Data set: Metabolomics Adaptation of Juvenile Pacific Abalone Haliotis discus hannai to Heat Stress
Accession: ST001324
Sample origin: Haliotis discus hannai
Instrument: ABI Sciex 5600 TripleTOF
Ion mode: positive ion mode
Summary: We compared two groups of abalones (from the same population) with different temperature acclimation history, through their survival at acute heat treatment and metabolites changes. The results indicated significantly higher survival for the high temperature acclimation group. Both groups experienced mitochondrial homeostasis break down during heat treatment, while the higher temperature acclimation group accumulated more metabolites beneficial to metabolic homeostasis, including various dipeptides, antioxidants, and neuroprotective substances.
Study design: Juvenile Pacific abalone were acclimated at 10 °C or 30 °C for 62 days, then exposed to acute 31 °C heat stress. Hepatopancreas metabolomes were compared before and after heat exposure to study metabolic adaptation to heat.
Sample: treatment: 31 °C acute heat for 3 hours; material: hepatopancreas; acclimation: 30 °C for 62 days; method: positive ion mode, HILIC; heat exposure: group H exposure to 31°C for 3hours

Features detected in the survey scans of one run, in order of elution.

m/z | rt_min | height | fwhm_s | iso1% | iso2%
503.050 | 2.94 | 6.3e3 | 7 | - | -
586.348 | 2.94 | 4.4e3 | 8 | 46 | -
1011.637 | 2.94 | 4.4e3 | 2 | - | -
85.947 | 2.94 | 3.8e3 | 5 | - | -
505.047 | 2.94 | 3.2e3 | 6 | - | -
1192.091 | 2.94 | 2.8e3 | 5 | 42 | -
654.069 | 2.94 | 2.6e3 | 5 | - | -
627.531 | 2.94 | 2.5e3 | 4 | - | -
625.513 | 2.94 | 2.5e3 | 2 | - | -
611.053 | 2.94 | 2.4e3 | 8 | - | -
608.056 | 2.94 | 2.0e3 | 4 | - | -
462.143 | 2.94 | 2.0e3 | 7 | - | -
436.302 | 2.94 | 2.0e3 | 4 | - | -
713.064 | 2.95 | 1.8e4 | 7 | 12 | 87
499.054 | 2.95 | 1.5e4 | 8 | - | -
474.257 | 2.95 | 1.5e4 | 2 | - | -
660.061 | 2.95 | 1.4e4 | 8 | 6 | 55
709.068 | 2.95 | 1.0e4 | 4 | - | -
281.050 | 2.95 | 9.6e3 | 107 | - | -
717.058 | 2.95 | 7.3e3 | 15 | - | -
448.048 | 2.95 | 5.8e3 | 4 | - | -
529.309 | 2.95 | 5.1e3 | 3 | - | -
446.049 | 2.95 | 4.5e3 | 5 | - | -
1190.093 | 2.95 | 3.7e3 | 4 | - | -
1198.079 | 2.95 | 2.4e3 | 10 | - | -
556.052 | 2.95 | 2.0e3 | 8 | - | -
578.193 | 2.95 | 2.0e3 | 2 | - | -
164.056 | 2.96 | 1.5e4 | 5 | 9 | -
506.319 | 2.96 | 1.3e4 | 4 | - | -
556.299 | 2.96 | 9.3e3 | 4 | 36 | -
218.100 | 2.96 | 4.0e3 | 5 | - | -
524.272 | 2.96 | 3.4e3 | 3 | - | -
224.066 | 2.96 | 2.9e3 | 8 | - | -
102.127 | 2.96 | 2.2e3 | 4 | - | -
239.104 | 2.98 | 1.3e4 | 3 | - | -
711.066 | 2.98 | 1.3e4 | 8 | 16 | -
497.056 | 2.98 | 1.2e4 | 4 | - | -
492.304 | 2.98 | 1.0e4 | 4 | 28 | -
607.057 | 2.98 | 8.3e3 | 6 | - | -
444.053 | 2.98 | 5.2e3 | 8 | - | -
656.067 | 2.98 | 4.5e3 | 12 | - | -
664.052 | 2.98 | 4.4e3 | 7 | - | -
495.059 | 2.98 | 4.2e3 | 9 | - | -
1196.086 | 2.98 | 4.0e3 | 6 | - | -
552.059 | 2.98 | 3.8e3 | 7 | - | -
1194.086 | 2.98 | 3.6e3 | 13 | - | -
186.075 | 2.98 | 3.5e3 | 6 | - | -
554.055 | 2.98 | 3.2e3 | 5 | - | -
707.074 | 2.98 | 2.2e3 | 6 | - | -
604.060 | 2.98 | 2.1e3 | 7 | - | -
206.088 | 2.98 | 1.9e3 | 26 | - | -
666.051 | 2.98 | 1.8e3 | 9 | - | -
605.061 | 2.99 | 9.3e3 | 12 | - | -
504.304 | 2.99 | 6.5e3 | 5 | 31 | -
609.055 | 2.99 | 5.3e3 | 8 | - | -
719.054 | 2.99 | 2.7e3 | 8 | - | -
450.295 | 3.00 | 1.1e4 | 3 | 20 | -
546.283 | 3.00 | 1.0e4 | 3 | - | -
162.076 | 3.00 | 7.9e3 | 3 | - | -
121.039 | 3.00 | 6.6e3 | 3 | - | -
138.054 | 3.00 | 3.7e3 | 5 | - | -
187.990 | 3.00 | 2.1e3 | 3 | - | -
139.049 | 3.00 | 2.0e3 | 3 | - | -
438.376 | 3.00 | 1.9e3 | 27 | - | -
126.020 | 3.01 | 6.8e3 | 2 | - | -
204.086 | 3.01 | 6.7e3 | 4 | - | -
426.258 | 3.01 | 6.2e3 | 3 | - | -
335.126 | 3.01 | 5.8e3 | 3 | - | -
565.241 | 3.01 | 4.2e3 | 4 | - | -
462.296 | 3.01 | 4.0e3 | 3 | 43 | -
561.338 | 3.01 | 2.7e3 | 4 | - | -
612.181 | 3.01 | 2.5e3 | 21 | - | -
339.288 | 3.01 | 2.3e3 | 3 | - | -
299.080 | 3.01 | 1.9e3 | 6 | - | -
548.295 | 3.01 | 1.7e3 | 3 | - | -
245.095 | 3.02 | 1.5e4 | 3 | 8 | -
759.256 | 3.02 | 1.2e4 | 4 | - | -
558.316 | 3.02 | 1.1e4 | 5 | 42 | -
760.257 | 3.02 | 9.2e3 | 3 | - | -
766.299 | 3.02 | 8.6e3 | 3 | 52 | -
312.129 | 3.02 | 6.1e3 | 3 | - | -
876.477 | 3.02 | 5.6e3 | 3 | 31 | -
777.265 | 3.02 | 5.0e3 | 3 | 53 | -
760.418 | 3.02 | 5.0e3 | 3 | - | -
412.303 | 3.02 | 4.7e3 | 3 | 21 | -
414.319 | 3.02 | 4.2e3 | 3 | - | -
479.290 | 3.02 | 3.9e3 | 2 | - | -
706.287 | 3.02 | 3.6e3 | 3 | - | -
762.271 | 3.02 | 3.6e3 | 5 | - | -
679.508 | 3.02 | 3.5e3 | 8 | 45 | -
385.243 | 3.02 | 3.4e3 | 24 | - | -
550.300 | 3.02 | 3.3e3 | 3 | - | -
723.292 | 3.02 | 3.2e3 | 4 | 41 | -
532.304 | 3.02 | 3.1e3 | 3 | - | -
367.233 | 3.02 | 2.9e3 | 13 | - | -
810.471 | 3.02 | 2.8e3 | 5 | - | -
568.338 | 3.02 | 2.6e3 | 3 | - | -
776.259 | 3.02 | 2.5e3 | 4 | - | -
775.254 | 3.02 | 2.4e3 | 5 | - | -
784.467 | 3.02 | 2.2e3 | 5 | - | -
